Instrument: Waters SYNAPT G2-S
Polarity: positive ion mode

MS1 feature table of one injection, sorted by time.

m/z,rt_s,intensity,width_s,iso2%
522.598,779,3.3e2,5,-
702.531,779,3.2e2,4,-
341.267,779,3.2e2,4,-
347.319,779,2.8e2,5,-
590.426,780,5.0e2,6,-
631.492,780,3.9e2,3,-
598.490,780,3.5e2,4,-
615.496,780,3.2e2,3,-
884.703,780,2.8e2,3,-
140.002,780,2.5e2,5,-
733.553,780,2.3e2,6,-
815.606,780,2.3e2,2,-
402.353,780,3.9e2,1,-
772.615,780,3.5e2,5,-
452.396,780,2.8e2,4,-
766.533,780,2.8e2,3,-
762.599,780,2.5e2,3,-
732.438,780,2.3e2,4,-
603.309,780,2.2e2,4,-
957.694,780,3.5e2,2,-
595.361,780,3.4e2,2,-
843.596,780,3.2e2,6,-
817.570,780,2.8e2,4,-
507.365,780,2.6e2,2,-
393.313,780,4.7e2,2,-
911.713,780,3.8e2,2,-
942.723,780,3.7e2,3,-
427.304,780,3.5e2,4,-
465.352,780,2.9e2,2,-
399.248,780,2.9e2,4,-
923.699,780,2.9e2,3,-
947.796,780,2.6e2,6,-
688.415,780,2.4e2,2,-
787.592,780,4.6e2,4,-
927.735,780,4.0e2,3,-
365.282,780,3.4e2,3,-
812.536,780,3.3e2,3,-
645.499,780,3.1e2,5,-
644.395,780,2.8e2,4,-
853.654,780,2.8e2,2,-
777.580,780,2.6e2,2,-
628.499,781,5.3e2,4,-
926.695,781,3.9e2,13,-
1157.799,781,3.1e2,10,-
487.210,781,2.7e2,5,-
941.683,781,2.7e2,1,-
284.267,781,2.6e2,2,-
521.343,781,2.6e2,3,-
424.362,781,2.6e2,2,-
923.678,781,2.6e2,2,-
887.568,781,2.3e2,3,-
400.378,781,5.4e2,2,-
491.372,781,3.7e2,3,-
443.338,781,3.0e2,4,-
187.145,781,2.6e2,12,-
547.401,781,2.3e2,8,-
603.318,782,3.3e2,4,-
585.479,782,2.9e2,3,-
721.501,782,2.4e2,1,-
589.481,782,4.6e2,4,-
304.301,782,4.4e2,2,-
413.323,782,3.7e2,8,-
929.689,782,3.5e2,2,-
769.593,782,3.3e2,3,-
883.693,782,3.3e2,4,-
887.733,782,3.2e2,1,-
839.641,782,2.8e2,2,-
943.690,782,2.8e2,1,-
458.350,782,2.7e2,6,-
686.556,782,2.4e2,4,-
953.747,782,4.9e2,5,-
945.722,782,3.4e2,6,-
629.506,782,3.1e2,2,-
230.089,782,2.9e2,2,-
812.546,782,2.5e2,2,-
803.601,782,2.3e2,4,-
644.496,782,5.2e2,9,-
780.671,782,3.7e2,3,-
407.338,782,3.3e2,7,-
399.249,782,3.2e2,2,-
385.292,782,2.6e2,4,-
965.708,782,2.4e2,4,-
601.469,783,4.0e2,2,-
817.584,783,3.6e2,2,-
279.232,783,3.2e2,2,-
601.522,783,2.9e2,3,-
743.936,783,2.7e2,2,-
465.346,783,2.6e2,3,-
941.693,783,5.1e2,6,-
633.457,783,3.6e2,2,-
689.529,783,3.3e2,11,-
910.705,783,3.2e2,2,-
631.613,783,3.1e2,3,-
657.579,783,2.9e2,5,-
717.556,783,2.9e2,3,-
955.752,783,4.1e2,12,-
284.295,783,3.9e2,7,-
703.551,783,3.5e2,4,-
813.618,783,3.1e2,2,-
354.287,783,2.9e2,1,-
658.511,783,2.6e2,2,-
393.298,783,5.4e2,2,-
954.739,783,3.9e2,4,-
341.268,783,3.6e2,7,-
632.633,783,3.2e2,3,-
419.315,783,3.0e2,5,-
843.614,783,2.3e2,2,-
928.724,783,4.7e2,5,-
910.729,783,3.3e2,3,-
813.599,783,3.2e2,7,-
663.453,783,2.9e2,3,-
551.334,783,2.5e2,5,-
405.359,783,2.5e2,5,-
989.687,783,2.3e2,5,-
584.468,784,4.5e2,6,-
343.296,784,3.2e2,16,-
923.694,784,2.7e2,6,-
815.611,784,2.5e2,2,-
545.400,784,2.3e2,4,-
869.719,784,2.3e2,8,-
268.265,784,5.3e2,4,-
393.305,784,4.6e2,1,-
984.736,784,4.0e2,2,-
772.617,784,3.7e2,5,-
631.494,784,3.4e2,3,-
505.387,784,3.3e2,5,-
617.510,784,3.2e2,4,-
519.402,784,3.1e2,12,-
925.720,784,3.1e2,9,-
363.307,784,3.0e2,4,-
969.741,784,2.4e2,2,-
957.715,784,2.3e2,2,-
381.252,784,3.9e2,5,-
204.086,784,3.6e2,16,-
776.576,784,3.5e2,4,-
935.723,784,3.4e2,4,-
928.741,784,3.4e2,4,-
913.727,784,2.4e2,3,-
825.577,784,2.4e2,4,-
787.594,784,5.0e2,4,-
943.698,784,4.3e2,2,-
887.723,784,4.1e2,5,-
787.569,784,2.8e2,4,-
403.362,784,2.7e2,2,-
819.642,785,3.0e2,10,-
502.377,785,3.0e2,3,-
598.494,785,2.5e2,4,-
557.445,785,2.4e2,5,-
813.590,785,4.5e2,4,-
313.274,785,3.7e2,10,-
546.395,785,3.2e2,5,-
467.299,785,3.1e2,3,-
945.781,785,3.0e2,5,-
799.566,785,2.9e2,11,-
167.034,785,2.4e2,4,-
647.338,785,2.4e2,4,-
845.657,785,2.4e2,3,-
797.630,785,4.4e2,5,-
938.746,785,3.3e2,3,-
385.310,785,3.2e2,4,-
526.431,785,3.1e2,6,-
580.326,785,2.9e2,5,-
815.596,785,2.9e2,3,-
628.502,785,2.9e2,6,-
783.580,785,2.8e2,8,-
774.591,785,2.7e2,3,-
957.680,785,2.7e2,7,-
788.598,785,2.5e2,4,-
817.556,785,2.4e2,4,-
804.602,785,2.3e2,7,-
885.713,787,4.8e2,10,-
612.351,787,4.7e2,6,-
139.124,787,3.4e2,6,-
959.722,787,3.1e2,10,-
383.312,787,3.0e2,4,-
947.798,787,2.7e2,3,-
936.743,787,2.6e2,4,-
789.594,787,2.6e2,3,-
140.003,787,2.6e2,5,-
790.577,788,3.2e2,6,-
282.278,788,3.2e2,8,-
133.086,788,3.0e2,7,-
594.766,788,2.5e2,4,-
672.533,788,2.4e2,4,-
341.093,788,3.8e2,6,-
627.535,788,3.7e2,6,-
519.407,788,3.6e2,5,-
619.622,788,3.2e2,4,-
614.484,788,3.0e2,3,-
241.236,788,2.5e2,6,-
955.728,788,4.9e2,10,-
782.642,788,3.3e2,4,-
973.736,788,2.6e2,3,-
341.305,789,3.6e2,4,-
351.256,789,2.9e2,3,-
613.482,789,2.7e2,3,-
787.599,789,5.0e2,3,-
930.749,789,4.7e2,5,-
578.527,789,4.0e2,2,-
399.254,789,3.9e2,7,-
